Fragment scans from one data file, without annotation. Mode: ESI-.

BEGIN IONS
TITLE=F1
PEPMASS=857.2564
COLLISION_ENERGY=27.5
93.0333 10
135.0440 6
161.0232 4
173.0451 4
179.0342 8
191.0553 100
353.0871 9
515.1404 38
516.1451 4
END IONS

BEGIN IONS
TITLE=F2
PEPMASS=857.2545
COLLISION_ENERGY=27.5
67.0176 6
68.9968 48
69.0333 5
71.0125 16
73.0282 18
89.0232 14
93.0334 5
95.0490 10
101.0232 100
107.0491 26
109.0283 7
111.0079 5
113.0233 5
119.0337 5
121.0284 9
123.0440 17
127.0391 7
133.0286 5
135.0441 45
137.0232 5
151.0392 35
153.0184 12
153.0546 5
165.0549 16
179.0346 5
191.0552 5
193.0502 4
211.0606 57
255.0508 11
END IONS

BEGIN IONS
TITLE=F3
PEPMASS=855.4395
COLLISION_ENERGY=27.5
61.9870 9
71.0125 28
78.9577 5
85.0282 9
87.0074 7
89.0231 18
93.0332 5
97.0281 12
99.0075 4
101.0231 17
109.0646 26
113.0232 12
119.0338 6
125.0232 8
135.0439 5
135.0804 5
161.0446 5
163.1120 16
181.1225 5
191.0553 24
207.1020 100
208.1051 5
225.1125 28
235.0811 7
249.1857 63
379.1248 4
397.1347 54
398.1372 5
415.1464 16
605.2490 6
623.2552 5
855.4371 52
END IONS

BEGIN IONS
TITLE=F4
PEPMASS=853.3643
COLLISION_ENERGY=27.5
133.0282 6
151.0027 5
284.0325 62
285.0401 100
286.0438 7
853.3645 71
END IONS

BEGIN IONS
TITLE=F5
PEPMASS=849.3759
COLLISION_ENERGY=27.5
59.0125 17
69.0334 5
71.0125 20
72.9917 2
73.0282 4
81.0332 3
83.0125 3
83.0490 6
85.0282 6
87.0074 5
89.0232 10
93.0333 7
101.0231 11
113.0232 5
119.0338 3
125.0957 3
137.0233 3
161.0963 3
163.1114 4
173.0444 3
179.1067 7
191.0553 24
197.1176 58
198.1212 2
209.1176 48
210.1202 3
223.0969 3
227.1288 4
241.1079 5
285.0388 2
347.1708 3
397.1337 4
849.3751 100
END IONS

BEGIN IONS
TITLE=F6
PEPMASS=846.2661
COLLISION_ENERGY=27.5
59.0125 25
67.0176 26
68.0129 36
68.9968 19
69.0333 14
71.0125 24
85.0283 6
87.0075 10
89.0232 21
95.0490 100
98.0236 30
101.0232 53
110.0235 15
111.0076 20
113.0234 9
119.0338 8
121.0284 43
123.0440 14
127.0390 72
128.0341 6
139.0027 42
139.0392 15
158.0454 8
160.0395 8
165.0548 65
179.0559 9
191.0553 6
209.0446 8
218.0831 16
223.0605 13
241.0714 47
262.0729 9
371.0979 12
403.1245 6
410.1080 14
442.1355 34
END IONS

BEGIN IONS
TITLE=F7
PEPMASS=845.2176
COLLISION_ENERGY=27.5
59.0125 74
60.9740 100
68.9969 27
69.0333 11
71.0125 49
72.9917 5
73.0102 5
85.0282 13
89.0232 43
93.0334 8
96.9587 7
101.0055 11
101.0232 67
113.0233 19
119.0339 16
121.0282 5
123.0443 5
125.0058 5
127.0388 5
149.0235 8
149.0600 5
153.0005 14
165.0371 18
167.0164 37
179.0554 11
191.0553 11
193.0495 8
205.0319 6
209.0269 6
237.0583 13
283.0653 6
355.1041 7
417.1223 34
445.1175 19
541.1371 9
845.2177 45
END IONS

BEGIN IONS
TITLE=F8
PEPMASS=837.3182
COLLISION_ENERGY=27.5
59.0125 40
61.9870 21
85.0283 8
87.0074 5
93.0333 12
137.0234 11
165.0184 100
166.0214 5
173.0448 5
179.0342 30
180.0419 61
187.0758 6
191.0554 77
194.0574 6
195.0655 78
196.0686 6
210.0527 14
225.0764 65
257.0815 9
285.0418 7
328.1316 5
329.1027 5
341.1020 7
344.1263 8
356.1259 4
359.1497 23
371.1490 17
447.0924 7
449.1434 6
567.2225 54
568.2270 8
615.2441 94
616.2472 16
END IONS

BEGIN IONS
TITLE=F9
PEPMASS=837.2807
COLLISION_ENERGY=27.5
59.0125 5
61.9870 4
85.0282 10
88.9868 12
93.0333 6
137.0234 5
165.0183 10
180.0417 6
187.0756 13
191.0553 100
195.0654 9
225.0763 9
257.0817 15
449.1451 7
END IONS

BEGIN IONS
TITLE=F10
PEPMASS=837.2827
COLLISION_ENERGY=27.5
85.0282 8
93.0333 5
187.0757 17
191.0553 100
257.0817 17
449.1449 7
837.2808 8
END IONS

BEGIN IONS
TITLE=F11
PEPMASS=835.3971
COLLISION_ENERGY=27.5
59.0125 9
71.0125 9
83.0490 5
89.0232 7
101.0232 6
163.1120 5
209.1176 100
210.1210 6
227.1284 16
397.1347 20
415.1452 6
END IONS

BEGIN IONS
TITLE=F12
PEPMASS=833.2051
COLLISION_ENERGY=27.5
191.0555 11
238.0750 6
253.0981 7
265.0619 9
266.0679 15
267.0769 4
281.0930 31
284.0325 9
285.0403 20
293.0572 5
294.0646 33
309.0880 84
310.0917 8
341.1140 30
353.0780 30
385.1040 100
386.1075 11
447.0928 12
END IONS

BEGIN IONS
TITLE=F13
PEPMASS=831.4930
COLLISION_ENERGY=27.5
71.0124 5
78.9846 4
79.9560 20
80.9639 53
87.0076 2
94.9797 10
122.9744 3
134.9747 4
148.9902 3
152.9852 5
164.9854 6
225.0069 15
831.4928 100
END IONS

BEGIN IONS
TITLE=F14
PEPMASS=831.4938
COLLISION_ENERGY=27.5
71.0126 7
78.9845 5
79.9561 20
80.9640 56
94.9797 15
122.9750 4
134.9750 4
148.9905 4
152.9853 4
164.9863 6
225.0070 14
831.4935 100
END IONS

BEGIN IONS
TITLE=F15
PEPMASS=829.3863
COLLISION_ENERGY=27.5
59.0125 100
68.9969 23
69.0332 12
71.0125 89
72.9919 7
73.0282 8
85.0282 23
87.0075 5
89.0232 92
93.0333 13
95.0126 7
101.0232 77
107.0492 14
113.0233 36
119.0339 34
121.0285 25
143.0340 9
147.0445 7
151.0392 6
153.0548 13
161.0446 22
173.0599 10
179.0345 16
179.0556 20
191.0691 5
231.0656 10
249.0768 7
341.0875 7
411.1302 6
417.2494 32
429.1396 22
565.3016 15
597.2917 87
598.2942 13
617.2943 5
667.3339 19
END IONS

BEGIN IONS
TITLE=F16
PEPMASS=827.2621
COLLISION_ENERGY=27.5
59.0126 12
67.0176 8
68.9969 61
69.0333 6
71.0126 13
89.0233 6
101.0232 100
127.0391 19
249.1131 5
483.1501 7
523.1818 8
551.1771 4
595.1676 11
827.2618 62
END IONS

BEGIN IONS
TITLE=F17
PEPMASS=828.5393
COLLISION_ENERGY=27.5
78.9577 12
88.9868 9
119.0855 5
121.1010 9
125.0961 7
152.9947 4
171.1017 11
185.1174 17
197.1178 5
273.1856 6
275.2023 4
279.2328 87
280.2367 6
291.1965 100
292.2003 9
309.2059 5
504.3093 29
END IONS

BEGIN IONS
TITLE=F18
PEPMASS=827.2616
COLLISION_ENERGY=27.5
59.0125 53
67.0176 14
68.9969 66
69.0333 23
71.0125 46
72.9919 5
85.0283 9
89.0232 38
93.0334 7
99.0079 5
101.0232 100
113.0233 15
119.0340 18
119.0490 9
127.0390 30
143.0496 5
163.0388 4
171.0442 11
179.0549 7
179.0701 15
191.0554 10
199.0393 8
227.0347 7
259.0607 6
285.0403 4
291.0871 5
523.1815 19
551.1765 14
595.1666 16
827.2609 84
END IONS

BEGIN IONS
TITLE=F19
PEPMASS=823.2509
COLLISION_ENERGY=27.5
59.0125 100
67.0176 13
68.9969 21
69.0332 12
71.0125 63
85.0282 45
89.0231 62
93.0334 22
95.0491 27
101.0232 62
107.0490 14
111.0077 15
111.0439 14
113.0233 21
119.0340 21
119.0490 13
121.0284 43
123.0440 11
127.0391 30
135.0440 40
137.0235 29
139.0026 18
155.0338 9
163.0392 26
169.0134 32
177.0548 11
179.0343 14
179.0552 34
195.0656 38
207.0297 11
223.0600 7
239.0558 45
371.0995 10
387.0937 14
403.1220 7
419.1193 43
END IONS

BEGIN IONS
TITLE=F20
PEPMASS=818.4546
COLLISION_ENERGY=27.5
61.9870 100
END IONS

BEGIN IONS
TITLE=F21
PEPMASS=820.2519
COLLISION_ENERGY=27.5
61.9870 100
END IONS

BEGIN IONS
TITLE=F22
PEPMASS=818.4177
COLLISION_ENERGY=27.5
61.9870 100
END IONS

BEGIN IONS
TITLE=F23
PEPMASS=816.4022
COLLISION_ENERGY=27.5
61.9870 100
END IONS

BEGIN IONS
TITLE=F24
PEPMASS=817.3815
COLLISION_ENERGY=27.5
59.0125 100
61.9870 77
141.0160 53
277.2170 6
359.2199 5
397.1352 10
437.1272 4
END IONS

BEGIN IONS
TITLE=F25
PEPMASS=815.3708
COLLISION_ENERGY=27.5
58.0047 3
59.0125 64
69.0333 7
71.0125 42
72.9918 5
73.0281 3
83.0126 3
85.0283 15
87.0073 3
89.0231 27
93.0334 11
95.0124 3
95.0489 3
101.0232 20
113.0232 14
119.0338 9
121.0285 32
129.0704 3
145.0649 6
147.0804 7
161.0444 3
161.0575 3
165.0187 4
173.0598 11
189.0549 5
191.0549 5
191.0705 12
217.0498 3
397.1122 4
417.2493 4
539.2879 4
583.2751 5
635.3083 3
815.3704 100
END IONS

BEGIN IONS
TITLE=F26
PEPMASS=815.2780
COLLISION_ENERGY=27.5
119.0492 100
133.0649 5
161.0600 10
163.0392 39
191.0556 9
205.0500 20
507.1873 6
815.2689 8
END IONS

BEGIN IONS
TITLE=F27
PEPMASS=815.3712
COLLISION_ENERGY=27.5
59.0125 55
61.9869 3
69.0332 7
71.0126 39
72.9918 3
73.0281 4
83.0126 3
85.0283 17
89.0232 27
93.0334 12
95.0126 3
101.0232 22
113.0234 12
119.0341 9
119.0491 3
121.0285 32
121.0646 3
123.0441 3
129.0700 4
145.0648 5
147.0807 7
161.0445 2
161.0599 3
165.0182 3
165.0547 3
173.0598 11
189.0552 5
191.0550 10
191.0709 11
195.0661 3
397.1129 6
417.2484 3
539.2844 4
583.2822 4
635.3058 3
815.3709 100
END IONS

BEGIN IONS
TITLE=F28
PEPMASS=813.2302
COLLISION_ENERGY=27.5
59.0125 83
69.0333 37
71.0126 100
72.9918 16
85.0281 30
89.0232 85
93.0333 24
95.0488 19
97.0283 81
101.0233 60
107.0490 30
111.0441 14
113.0232 47
119.0337 41
121.0285 39
123.0441 42
125.0595 27
129.0182 26
135.0440 24
137.0231 19
137.0597 25
147.0440 15
151.0393 35
165.0549 38
179.0342 43
179.0552 26
181.0497 25
195.0293 20
199.0608 41
209.0443 15
243.0501 17
373.1128 20
389.1079 40
405.1033 18
407.1208 35
423.1133 15
END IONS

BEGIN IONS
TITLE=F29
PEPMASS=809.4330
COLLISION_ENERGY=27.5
57.0332 6
59.0125 5
61.9870 4
71.0125 8
72.9917 2
75.0074 28
83.0128 2
85.0282 37
87.0075 5
93.0333 4
95.0126 3
99.0077 3
111.0076 1
113.0233 24
115.0024 2
116.9272 2
135.0441 2
150.0312 2
165.0548 2
173.0443 2
191.0554 15
195.0655 2
453.3353 2
471.3479 13
472.3496 2
603.3928 2
647.3786 3
809.4330 100
END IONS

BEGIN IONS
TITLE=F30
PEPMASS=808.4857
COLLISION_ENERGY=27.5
61.9870 100
END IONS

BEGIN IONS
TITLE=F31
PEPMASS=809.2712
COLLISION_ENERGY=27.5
59.0125 69
67.0176 7
68.9968 13
69.0332 30
71.0125 48
85.0282 7
89.0231 65
95.0127 4
95.0490 30
101.0232 42
111.0076 16
113.0232 19
119.0338 31
121.0284 100
121.0647 4
122.0317 11
123.0440 19
127.0389 11
139.0025 17
143.0338 8
147.0441 6
149.0233 5
161.0446 10
165.0548 19
179.0555 62
179.0706 11
180.0587 7
209.0446 4
223.0606 45
224.0640 7
371.0981 45
372.1017 11
373.1045 8
403.1243 42
404.1287 10
405.1325 10
END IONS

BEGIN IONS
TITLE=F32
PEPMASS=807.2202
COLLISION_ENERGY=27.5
59.0125 5
85.0282 9
87.0074 6
115.0026 5
175.0239 6
191.0553 100
419.1554 5
631.1873 10
END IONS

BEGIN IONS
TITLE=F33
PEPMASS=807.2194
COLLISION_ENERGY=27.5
85.0282 8
87.0074 5
115.0026 4
175.0240 6
191.0554 100
631.1880 11
END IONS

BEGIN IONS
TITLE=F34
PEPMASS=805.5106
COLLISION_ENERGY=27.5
195.1383 8
223.1337 6
253.0924 17
275.2009 6
293.2122 100
294.2155 8
END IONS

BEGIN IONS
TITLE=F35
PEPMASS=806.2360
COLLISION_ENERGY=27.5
61.9870 100
END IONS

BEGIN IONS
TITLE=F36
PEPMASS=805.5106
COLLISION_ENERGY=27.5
111.0804 9
195.1384 6
277.2171 5
291.1965 100
292.2000 10
END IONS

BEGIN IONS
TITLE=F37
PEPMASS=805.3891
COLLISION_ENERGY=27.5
59.0125 16
61.9871 10
71.0125 19
83.0490 6
85.0283 8
87.0074 5
89.0231 12
93.0332 5
96.9590 5
101.0232 11
113.0233 7
125.0232 5
169.1222 5
191.0554 31
197.1176 74
198.1212 4
209.1177 100
210.1212 6
227.1283 15
379.1237 6
397.1347 33
415.1460 8
613.3012 4
END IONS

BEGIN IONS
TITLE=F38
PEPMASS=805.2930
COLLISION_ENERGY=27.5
61.9870 6
109.0284 4
137.0234 24
151.0026 6
151.0392 4
165.0184 100
165.0547 6
166.0261 18
179.0342 22
180.0420 58
181.0498 27
194.0577 4
195.0656 65
196.0691 4
205.0499 5
210.0528 10
225.0763 47
417.1552 37
418.1583 6
595.2183 44
596.2215 7
643.2395 23
END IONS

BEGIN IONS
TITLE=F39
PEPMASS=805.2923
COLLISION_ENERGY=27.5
109.0284 5
137.0234 25
151.0026 8
151.0392 4
165.0184 100
165.0547 5
166.0262 27
179.0342 24
180.0420 58
181.0498 32
191.0554 5
194.0577 4
195.0655 70
205.0499 6
210.0528 11
220.0735 5
225.0763 57
387.1071 5
387.1463 5
417.1553 46
418.1592 6
595.2183 48
596.2221 9
643.2393 24
644.2410 4
END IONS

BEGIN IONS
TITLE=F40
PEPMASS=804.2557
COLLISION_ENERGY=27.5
57.0333 6
59.0125 100
69.0333 28
71.0125 74
82.0284 7
85.0282 19
87.0074 7
89.0232 78
93.0334 14
95.0125 7
97.0282 90
101.0233 30
113.0232 23
119.0338 28
120.0444 8
121.0283 9
123.0440 22
126.0187 8
126.0548 9
132.0442 17
135.0441 16
141.0183 7
143.0336 9
149.0599 12
158.0602 6
161.0446 10
162.0554 13
179.0555 37
180.0653 9
193.0495 17
206.0447 11
206.0815 39
250.0716 39
373.1135 39
430.1349 92
431.1390 6
END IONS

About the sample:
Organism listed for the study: Lonicera japonica
Acquired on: Q Exactive
Data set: Reference metabolome of Lonicera japonica, several tissues, redundant spectra removed
